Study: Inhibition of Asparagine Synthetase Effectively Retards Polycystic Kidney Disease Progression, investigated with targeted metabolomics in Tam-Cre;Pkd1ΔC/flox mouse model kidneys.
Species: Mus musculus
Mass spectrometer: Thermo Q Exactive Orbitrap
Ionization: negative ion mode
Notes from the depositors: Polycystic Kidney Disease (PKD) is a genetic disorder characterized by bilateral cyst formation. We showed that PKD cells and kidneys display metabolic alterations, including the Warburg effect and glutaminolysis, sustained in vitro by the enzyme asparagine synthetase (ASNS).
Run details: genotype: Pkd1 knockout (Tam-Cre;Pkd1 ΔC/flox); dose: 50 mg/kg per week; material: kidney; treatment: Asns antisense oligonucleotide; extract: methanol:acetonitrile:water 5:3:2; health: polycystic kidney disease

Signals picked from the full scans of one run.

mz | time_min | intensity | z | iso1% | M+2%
143.108 | 2.05 | 1.4e6 | - | - | -
580.362 | 2.05 | 7.6e5 | 1 | 33 | -
145.963 | 2.05 | 2.1e6 | - | - | -
401.302 | 2.06 | 1.1e6 | 1 | 23 | -
179.071 | 2.06 | 7.3e5 | - | - | -
554.346 | 2.07 | 2.0e7 | 1 | 29 | 5
540.331 | 2.07 | 5.2e6 | 1 | 26 | 5
143.108 | 2.07 | 2.9e6 | 1 | 7 | -
179.071 | 2.07 | 2.3e6 | 1 | 11 | -
582.378 | 2.09 | 1.2e7 | 1 | 29 | 5
568.362 | 2.09 | 3.3e6 | 1 | 29 | 4
239.060 | 2.09 | 1.2e7 | 1 | 6 | 9
223.028 | 2.09 | 3.7e6 | 1 | 5 | 11
445.187 | 2.09 | 3.0e6 | 1 | 27 | 4
240.059 | 2.09 | 1.8e6 | 1 | 7 | 6
431.171 | 2.09 | 9.4e5 | 1 | 20 | -
193.123 | 2.10 | 7.1e5 | 1 | 14 | -
191.108 | 2.11 | 9.2e5 | 1 | 19 | -
259.137 | 2.11 | 7.8e5 | 1 | 16 | -
465.305 | 2.11 | 2.6e6 | 1 | 29 | -
145.963 | 2.11 | 2.2e6 | - | - | -
239.129 | 2.12 | 1.1e6 | 1 | 15 | -
243.197 | 2.13 | 8.3e5 | 1 | 13 | -
227.165 | 2.14 | 7.2e5 | 1 | 15 | -
445.200 | 2.14 | 1.4e6 | 1 | 21 | -
776.499 | 2.15 | 9.5e5 | 1 | 47 | -
473.218 | 2.15 | 2.5e6 | 1 | 37 | -
459.203 | 2.15 | 7.5e5 | 1 | 24 | -
580.362 | 2.16 | 9.2e5 | 1 | 34 | -
157.123 | 2.16 | 2.1e7 | 1 | 10 | -
487.419 | 2.16 | 3.5e6 | 1 | 32 | 5
463.328 | 2.16 | 1.4e6 | 1 | 26 | -
211.134 | 2.17 | 1.6e6 | 1 | 10 | -
255.197 | 2.17 | 1.3e6 | 1 | 12 | -
865.503 | 2.17 | 4.7e6 | 1 | 55 | 18
145.963 | 2.17 | 2.6e6 | - | - | -
277.181 | 2.18 | 1.7e6 | 1 | 21 | -
235.134 | 2.18 | 2.4e6 | 1 | 13 | -
865.579 | 2.18 | 7.7e5 | - | - | -
841.502 | 2.19 | 1.5e6 | 1 | 46 | -
375.294 | 2.20 | 2.6e7 | 1 | 20 | 3
365.218 | 2.20 | 2.4e7 | 1 | 14 | 6
305.197 | 2.20 | 1.5e7 | 1 | 12 | 7
351.203 | 2.20 | 1.1e7 | 1 | 11 | 2
365.164 | 2.20 | 3.3e6 | - | - | -
425.185 | 2.20 | 2.7e6 | 1 | 16 | 11
519.391 | 2.20 | 2.2e6 | 1 | 33 | -
134.895 | 2.20 | 2.1e6 | - | - | -
480.310 | 2.20 | 1.2e6 | - | - | -
453.271 | 2.20 | 9.4e5 | - | - | -
864.576 | 2.20 | 1.5e6 | - | - | -
411.170 | 2.20 | 1.3e6 | - | - | -
403.289 | 2.20 | 8.0e5 | - | - | -
534.409 | 2.20 | 2.0e6 | 1 | 15 | -
306.197 | 2.20 | 9.8e5 | - | - | -
428.874 | 2.20 | 7.7e5 | - | - | -
449.294 | 2.21 | 1.1e6 | 1 | 30 | 26
171.139 | 2.21 | 9.0e5 | - | - | -
116.929 | 2.22 | 1.4e7 | - | - | -
817.503 | 2.22 | 8.0e6 | 1 | 51 | -
257.176 | 2.22 | 3.3e6 | 1 | 16 | -
867.518 | 2.22 | 1.8e6 | 1 | 53 | -
114.934 | 2.22 | 8.0e5 | - | - | -
313.079 | 2.23 | 3.6e6 | - | - | -
346.260 | 2.23 | 2.8e6 | 1 | 23 | -
332.244 | 2.23 | 8.6e5 | 1 | 17 | -
233.155 | 2.23 | 1.2e6 | 1 | 17 | -
793.503 | 2.24 | 4.3e6 | 1 | 53 | 15
843.518 | 2.24 | 2.1e6 | 1 | 53 | -
171.139 | 2.24 | 1.9e7 | 1 | 11 | -
501.435 | 2.24 | 6.0e6 | 1 | 28 | 5
116.929 | 2.25 | 3.6e7 | - | - | -
391.306 | 2.25 | 3.0e6 | - | - | -
134.895 | 2.25 | 2.6e6 | - | - | -
477.344 | 2.25 | 2.5e6 | 1 | 24 | -
811.532 | 2.25 | 1.1e6 | 1 | 26 | 7
136.892 | 2.25 | 8.4e5 | - | - | -
158.939 | 2.25 | 1.6e6 | - | - | -
869.534 | 2.25 | 7.3e5 | 1 | 52 | 22
389.309 | 2.26 | 9.5e7 | - | - | -
524.278 | 2.26 | 3.4e6 | 1 | 29 | 5
391.315 | 2.26 | 2.4e6 | - | - | -
810.529 | 2.26 | 2.0e6 | - | - | -
788.524 | 2.26 | 1.2e6 | - | - | -
769.502 | 2.27 | 1.0e7 | 1 | 47 | 13
271.228 | 2.27 | 1.7e6 | 1 | 17 | -
116.929 | 2.27 | 4.1e7 | 1 | 0 | -
132.868 | 2.27 | 8.4e5 | - | - | -
819.518 | 2.28 | 6.7e6 | 1 | 52 | 14
145.963 | 2.29 | 1.9e6 | - | - | -
881.518 | 2.29 | 5.9e6 | 1 | 53 | 15
114.934 | 2.29 | 2.3e6 | - | - | -
158.939 | 2.29 | 1.9e6 | - | - | -
269.212 | 2.29 | 9.9e5 | 1 | 18 | -
117.929 | 2.29 | 4.9e6 | - | - | -
845.534 | 2.29 | 1.0e6 | 1 | 45 | 12
202.079 | 2.30 | 2.6e6 | - | - | -
145.963 | 2.30 | 1.9e6 | - | - | -
116.929 | 2.30 | 4.5e7 | - | - | -
112.986 | 2.30 | 1.3e6 | - | - | -
